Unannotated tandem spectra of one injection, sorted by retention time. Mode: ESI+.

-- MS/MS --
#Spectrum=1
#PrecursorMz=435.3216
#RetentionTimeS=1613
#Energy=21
m/z	Height %
61.0319	68.8
68.9322	72.6
89.0598	85.3
130.0124	100.0
238.1104	73.1
239.1496	79.3
313.7180	80.1
315.8892	76.1
415.4779	73.5

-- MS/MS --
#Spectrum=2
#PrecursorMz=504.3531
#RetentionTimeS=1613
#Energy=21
m/z	Height %
102.1278	100.0
158.9640	21.3
221.9555	23.2
239.1922	23.2
335.9672	22.4
396.8288	18.6

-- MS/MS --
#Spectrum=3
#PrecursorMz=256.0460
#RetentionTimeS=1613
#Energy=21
m/z	Height %
256.0463	0.8
256.1843	7.0
256.2632	100.0

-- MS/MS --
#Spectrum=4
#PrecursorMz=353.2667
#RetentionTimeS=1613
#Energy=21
m/z	Height %
78.8764	3.6
80.9479	8.6
82.9240	3.3
87.9253	2.9
144.0314	3.1
158.9640	4.7
223.9835	3.0
236.1312	2.7
258.9953	3.4
353.2661	100.0

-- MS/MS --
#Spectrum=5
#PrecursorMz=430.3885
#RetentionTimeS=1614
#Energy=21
m/z	Height %
64.9775	6.4
98.9841	6.7
100.1075	3.6
158.9642	56.1
215.0494	3.7
311.2942	48.4
345.3363	3.8
396.8347	3.6
430.3885	100.0

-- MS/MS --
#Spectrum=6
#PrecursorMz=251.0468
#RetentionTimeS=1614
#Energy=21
m/z	Height %
59.0491	1.4
60.8950	1.2
94.9963	1.5
140.8587	1.3
150.9500	1.4
153.0703	2.0
176.0731	1.4
195.0800	1.3
195.1007	1.3
223.0755	2.3
251.0468	100.0

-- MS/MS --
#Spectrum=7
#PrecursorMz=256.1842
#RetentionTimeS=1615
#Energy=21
m/z	Height %
88.0756	9.4
256.1842	100.0

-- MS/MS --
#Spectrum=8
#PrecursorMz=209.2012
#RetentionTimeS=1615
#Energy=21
m/z	Height %
149.0232	2.9
167.0334	0.5
209.2011	100.0

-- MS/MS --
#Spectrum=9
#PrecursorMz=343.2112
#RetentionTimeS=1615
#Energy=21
m/z	Height %
51.1858	50.8
55.4345	45.8
59.5078	57.1
64.6261	55.0
114.1547	51.4
131.2321	52.1
157.0134	100.0
174.2955	65.1

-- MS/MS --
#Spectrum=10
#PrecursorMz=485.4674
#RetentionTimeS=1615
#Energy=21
m/z	Height %
102.1278	100.0
130.0185	36.2
194.2057	35.4
342.1363	41.0
398.2607	42.1
457.7024	46.2
461.2267	47.3

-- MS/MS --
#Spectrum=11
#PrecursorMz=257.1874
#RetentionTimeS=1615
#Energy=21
m/z	Height %
256.2634	4.7
257.1881	5.4
257.2667	100.0

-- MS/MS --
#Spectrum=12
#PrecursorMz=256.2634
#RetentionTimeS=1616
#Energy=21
m/z	Height %
256.0460	1.0
256.1844	5.5
256.2633	100.0

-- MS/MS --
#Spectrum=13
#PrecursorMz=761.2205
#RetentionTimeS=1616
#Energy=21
m/z	Height %
149.0450	11.0
184.0733	100.0
203.0857	49.2
283.0480	9.3
301.0596	13.0
418.0377	8.8
438.4848	10.2
761.2213	97.4

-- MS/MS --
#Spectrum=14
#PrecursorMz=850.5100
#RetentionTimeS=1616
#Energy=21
m/z	Height %
113.8646	6.6
205.1220	7.3
219.1738	8.5
443.1697	57.4
499.2345	13.4
552.6470	6.9
555.2933	16.3
563.2258	9.9
591.2233	18.1
609.2332	19.2
850.5092	100.0

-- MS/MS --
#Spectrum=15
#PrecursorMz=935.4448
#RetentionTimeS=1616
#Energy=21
m/z	Height %
100.8970	15.5
102.1277	23.8
102.9810	15.8
146.8599	17.1
150.8818	16.5
197.8690	20.4
203.0855	100.0
277.9016	15.1
413.1786	17.7
452.7829	17.5
757.4874	17.7

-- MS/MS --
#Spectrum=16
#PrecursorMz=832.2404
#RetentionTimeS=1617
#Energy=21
m/z	Height %
133.0861	6.0
167.0553	7.3
200.8434	6.9
221.0849	14.1
281.0509	6.9
299.0622	16.1
355.0692	51.8
527.6779	7.5
832.2389	100.0

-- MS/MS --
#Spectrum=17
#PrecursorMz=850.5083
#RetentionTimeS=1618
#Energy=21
m/z	Height %
114.0601	66.3
120.1012	60.0
249.9696	71.0
348.0064	64.9
443.1707	100.0
444.1728	99.2
536.9083	64.8
782.0902	72.9

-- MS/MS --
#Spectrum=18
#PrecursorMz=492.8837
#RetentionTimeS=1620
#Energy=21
m/z	Height %
85.1012	5.0
102.1277	100.0
103.1311	6.4

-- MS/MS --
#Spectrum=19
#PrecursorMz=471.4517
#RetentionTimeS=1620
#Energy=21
m/z	Height %
88.1122	100.0
98.0622	40.5
175.0321	29.0
338.3412	43.1
341.1105	28.8
384.3481	42.8
419.3984	29.4

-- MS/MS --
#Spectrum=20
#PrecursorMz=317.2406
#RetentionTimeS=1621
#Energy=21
m/z	Height %
85.8996	13.7
102.1277	100.0
142.8864	12.5
200.8099	14.1
285.2987	15.5

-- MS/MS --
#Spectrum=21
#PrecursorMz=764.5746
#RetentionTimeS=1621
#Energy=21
m/z	Height %
102.1277	100.0
158.9641	11.5
200.0388	9.1
245.8281	7.5
297.8104	7.1
396.0840	7.3
504.5405	7.6
661.7949	7.9
737.1358	8.2
764.5756	38.1

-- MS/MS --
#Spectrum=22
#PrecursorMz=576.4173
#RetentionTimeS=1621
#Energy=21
m/z	Height %
88.1123	49.0
102.1279	100.0
108.9874	33.0
128.1223	32.2
349.7465	28.3
353.0141	35.7
576.4182	63.5

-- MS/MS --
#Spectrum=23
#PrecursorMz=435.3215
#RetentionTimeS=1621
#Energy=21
m/z	Height %
50.9463	84.3
89.0597	100.0
190.2209	87.4
212.0030	86.7
239.1507	89.1

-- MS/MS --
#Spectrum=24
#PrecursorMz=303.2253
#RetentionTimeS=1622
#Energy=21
m/z	Height %
58.0406	12.5
102.1277	100.0
121.0943	14.1
203.0855	71.7
264.1749	12.2

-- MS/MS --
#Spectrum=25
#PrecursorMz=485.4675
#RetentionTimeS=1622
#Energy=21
m/z	Height %
102.1275	100.0
103.1315	52.3
107.0950	44.0
117.9720	43.3
222.8904	44.0
232.0568	50.3
252.0978	44.5
353.1688	44.9
459.7804	48.7

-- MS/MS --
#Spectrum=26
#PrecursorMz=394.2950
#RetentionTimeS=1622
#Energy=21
m/z	Height %
147.0835	61.6
150.0269	58.1
209.1176	88.7
245.2023	65.0
338.8707	55.8
394.2996	100.0

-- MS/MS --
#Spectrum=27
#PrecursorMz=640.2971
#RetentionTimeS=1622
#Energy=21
m/z	Height %
73.1948	83.8
73.8599	80.9
79.7285	91.7
85.8005	100.0
97.1816	95.6
99.4787	83.0
104.2512	81.3
123.9810	92.0
124.9443	86.0
178.5129	78.9
312.7256	82.8

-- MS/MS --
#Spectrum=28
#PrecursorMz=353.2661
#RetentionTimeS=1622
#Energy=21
m/z	Height %
80.9479	6.2
158.9644	3.1
310.1161	2.0
353.2664	100.0

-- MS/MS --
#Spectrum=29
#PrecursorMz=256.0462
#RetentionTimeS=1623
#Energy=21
m/z	Height %
88.0756	61.7
256.0453	100.0

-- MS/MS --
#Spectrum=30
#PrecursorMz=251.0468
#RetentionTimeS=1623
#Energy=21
m/z	Height %
59.0492	7.5
81.9177	6.6
98.9844	7.3
113.8576	7.2
118.0330	7.1
138.9019	7.7
169.0434	7.5
251.0466	100.0

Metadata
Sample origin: Homo sapiens; human cytomegalovirus
Mass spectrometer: Thermo Orbitrap Exploris 240
Study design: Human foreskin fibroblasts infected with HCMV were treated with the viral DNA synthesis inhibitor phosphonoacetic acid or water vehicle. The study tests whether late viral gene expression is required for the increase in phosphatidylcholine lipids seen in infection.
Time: 72 hours post infection
Strain: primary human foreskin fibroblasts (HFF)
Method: positive mode, reversed phase C18
Material: cultured primary fibroblast cells
Treatment: HCMV infection with vehicle (water)
Dataset: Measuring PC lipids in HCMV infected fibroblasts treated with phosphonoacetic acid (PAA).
